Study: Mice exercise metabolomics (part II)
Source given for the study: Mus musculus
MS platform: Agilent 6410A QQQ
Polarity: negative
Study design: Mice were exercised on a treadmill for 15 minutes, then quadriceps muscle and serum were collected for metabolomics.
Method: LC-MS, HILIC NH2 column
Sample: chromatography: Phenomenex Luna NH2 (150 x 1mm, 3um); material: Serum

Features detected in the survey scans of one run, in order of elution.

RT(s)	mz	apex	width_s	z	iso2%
11	177.040	8.0e2	9	-	-
15	794.945	8.9e2	10	-	-
16	325.020	1.6e3	78	-	-
19	208.075	1.6e3	8	-	-
19	271.089	7.9e2	9	-	-
22	262.065	8.8e2	21	-	-
24	130.995	9.6e2	37	-	-
24	794.956	8.6e2	14	-	-
27	256.239	1.7e3	37	-	-
27	232.999	8.8e2	7	-	-
33	115.080	1.8e3	12	-	-
34	227.202	1.3e3	37	-	-
41	234.924	1.2e3	40	-	-
44	177.043	1.0e3	44	-	-
45	331.106	8.0e2	16	-	-
46	176.049	2.3e3	5	-	-
46	271.087	9.2e2	16	-	-
47	141.019	1.3e3	65	-	-
47	806.989	8.4e2	99	-	-
48	330.921	1.4e3	75	-	-
49	121.031	8.6e2	48	-	-
50	129.094	8.6e2	49	-	-
52	209.069	1.0e3	59	-	-
52	329.097	8.5e2	30	-	-
53	284.267	8.7e2	18	-	-
54	235.183	1.1e3	24	-	-
55	336.899	1.1e3	62	-	-
57	329.093	9.5e2	14	-	-
58	130.993	1.1e3	55	-	-
58	271.087	7.8e2	4	-	-
59	330.977	1.0e3	27	-	-
60	136.892	9.1e2	40	-	-
61	280.984	1.1e3	18	-	-
62	227.206	1.2e3	5	-	-
63	258.922	2.3e3	64	1	-
63	230.989	1.1e3	13	-	-
64	233.925	1.0e3	16	-	-
66	280.989	8.6e2	14	-	-
67	248.044	2.2e3	37	-	-
67	194.907	1.5e3	27	-	-
67	124.008	8.3e2	41	-	-
67	136.937	8.1e2	37	-	-
69	193.055	2.2e3	36	-	-
69	241.215	8.1e2	9	-	-
70	234.923	1.1e3	27	-	-
70	855.978	7.9e2	42	-	-
73	177.044	1.2e3	6	-	-
74	330.973	8.3e2	7	-	-
74	327.022	8.0e2	4	-	-
75	329.091	8.0e2	9	-	-
76	326.030	9.0e2	50	-	-
77	330.922	1.1e3	8	-	-
77	336.901	9.2e2	27	-	-
78	121.032	1.1e3	25	-	-
78	316.064	9.1e2	65	-	-
78	250.042	7.8e2	20	-	-
81	230.988	1.0e3	17	-	-
81	271.087	8.9e2	46	-	-
81	225.083	8.6e2	5	-	-
83	112.053	8.0e2	6	-	-
84	176.047	2.4e3	67	-	-
85	194.909	1.5e3	9	-	-
85	160.845	7.8e2	9	-	-
86	180.991	1.1e3	40	-	-
86	233.926	8.6e2	17	-	-
87	248.047	1.9e3	8	-	-
87	345.092	1.1e3	10	-	-
88	199.805	1.1e3	35	-	-
90	280.987	9.9e2	21	-	-
90	329.095	8.3e2	27	-	-
91	702.510	2.4e3	5	-	-
91	632.509	8.3e2	8	-	-
92	655.513	3.8e3	8	-	-
92	678.503	3.0e3	4	-	-
92	705.521	2.0e3	5	-	-
92	657.525	1.6e3	9	-	-
92	749.498	1.2e3	4	-	-
92	748.489	9.1e2	5	-	-
92	661.493	8.3e2	5	-	-
93	586.496	1.5e3	8	-	-
93	614.527	1.1e3	10	1	-
93	241.219	9.9e2	40	-	-
93	286.103	8.3e2	17	-	-
94	684.592	2.5e3	10	-	-
94	683.578	2.5e3	8	-	-
94	309.223	2.5e3	8	1	-
94	279.235	2.4e3	7	-	-
94	646.613	1.1e3	6	1	-
94	605.490	9.6e2	10	-	-
94	388.823	9.5e2	12	-	-
94	773.538	9.1e2	12	-	-
94	670.583	8.3e2	9	-	-
94	380.979	8.0e2	17	-	-
95	727.550	3.8e3	10	1	30
95	680.562	3.2e3	6	-	-
95	235.183	2.4e3	8	-	-
95	649.499	2.0e3	8	-	-
95	256.238	1.9e3	16	-	-
95	327.231	1.5e3	12	-	-
95	697.510	1.4e3	6	1	-
95	227.203	1.4e3	17	-	-
95	253.221	1.2e3	8	-	-
95	771.527	1.1e3	15	1	-
95	673.496	1.0e3	4	-	-
95	459.331	1.0e3	6	-	-
95	639.519	9.1e2	7	-	-
95	575.477	9.0e2	4	-	-
95	687.516	9.0e2	9	-	-
95	588.498	8.9e2	8	-	-
95	663.513	8.2e2	5	-	-
95	621.318	8.2e2	8	-	-
96	610.542	3.5e3	6	1	-
96	622.541	3.3e3	7	-	-
96	596.525	2.7e3	8	1	-
96	585.344	2.5e3	6	1	-
96	723.514	2.3e3	10	1	-
96	706.632	2.2e3	8	1	35
96	334.311	9.5e2	8	-	-
96	199.170	9.5e2	20	-	-
96	282.253	9.1e2	10	-	-
96	445.361	8.1e2	10	-	-
97	313.079	3.8e3	7	1	-
97	240.062	1.5e3	7	-	-
97	224.028	1.5e3	7	-	-
97	562.520	1.4e3	8	1	-
97	149.012	1.3e3	7	-	-
97	241.061	1.1e3	5	-	-
97	129.094	1.0e3	19	-	-
97	638.568	9.7e2	6	-	-
97	121.031	9.3e2	10	-	-
97	91.024	8.9e2	7	-	-
98	350.307	3.5e3	8	-	-
98	410.327	2.7e3	7	-	-
98	352.321	1.9e3	7	1	-
98	297.050	1.2e3	8	-	-
98	371.077	1.1e3	8	-	-
98	386.284	9.7e2	8	-	-
98	395.280	8.2e2	7	-	-
99	412.341	3.4e3	9	1	-
99	463.307	1.4e3	6	-	-
99	428.341	1.1e3	6	-	-
100	412.345	3.9e3	9	-	-
100	900.513	2.3e3	33	1	-
100	393.278	2.1e3	11	-	-
100	388.296	1.5e3	7	-	-
100	365.246	1.0e3	11	-	-
100	916.471	8.4e2	14	-	-
101	837.550	3.6e3	6	-	-
101	822.575	3.4e3	7	-	-
101	473.221	3.1e3	4	1	-
101	854.576	2.6e3	4	-	-
101	824.559	2.4e3	4	-	-
101	898.497	2.2e3	28	1	-
101	802.562	1.9e3	7	-	-
101	746.491	1.7e3	4	-	-
101	830.580	1.6e3	10	-	-
101	719.466	1.5e3	17	-	-
101	744.552	1.5e3	4	-	-
101	449.173	1.3e3	16	-	-
101	856.565	1.2e3	8	-	-
101	834.557	1.2e3	8	-	-
101	912.570	9.0e2	4	-	-
101	808.571	8.5e2	5	-	-
101	897.603	8.1e2	10	-	-
102	813.535	1.5e3	6	-	-
102	742.532	1.4e3	7	-	-
102	855.560	1.2e3	15	-	-
102	825.550	1.2e3	6	-	-
102	751.459	1.1e3	13	-	-
102	771.540	9.2e2	13	-	-
102	781.550	8.6e2	4	-	-
103	778.546	1.1e3	13	-	-
103	177.045	8.4e2	10	-	-
104	580.342	2.2e3	11	-	-
104	824.540	1.2e3	8	-	-
104	663.352	8.5e2	13	-	-
104	741.493	8.2e2	9	-	-
105	628.333	3.9e3	11	1	22
105	582.370	2.7e3	14	1	-
105	584.358	2.1e3	11	-	-
105	578.325	2.0e3	8	-	-
105	480.310	1.7e3	13	-	-
105	740.508	1.5e3	25	-	-
105	409.238	1.3e3	17	-	-
105	515.274	8.1e2	9	-	-
106	193.054	2.0e3	22	-	-
106	528.295	1.2e3	11	-	-
106	486.252	1.1e3	6	-	-
106	747.501	1.1e3	11	-	-
106	552.318	1.0e3	15	-	-
106	661.368	1.0e3	11	-	-
106	388.133	9.5e2	8	-	-
106	560.330	8.8e2	8	-	-
107	762.527	2.1e3	6	-	-
108	172.961	2.6e3	9	-	-
108	472.251	8.2e2	6	-	-
109	208.937	2.0e3	5	-	-
109	274.054	1.6e3	8	-	-
109	812.515	1.4e3	4	1	-
109	331.107	1.0e3	7	-	-
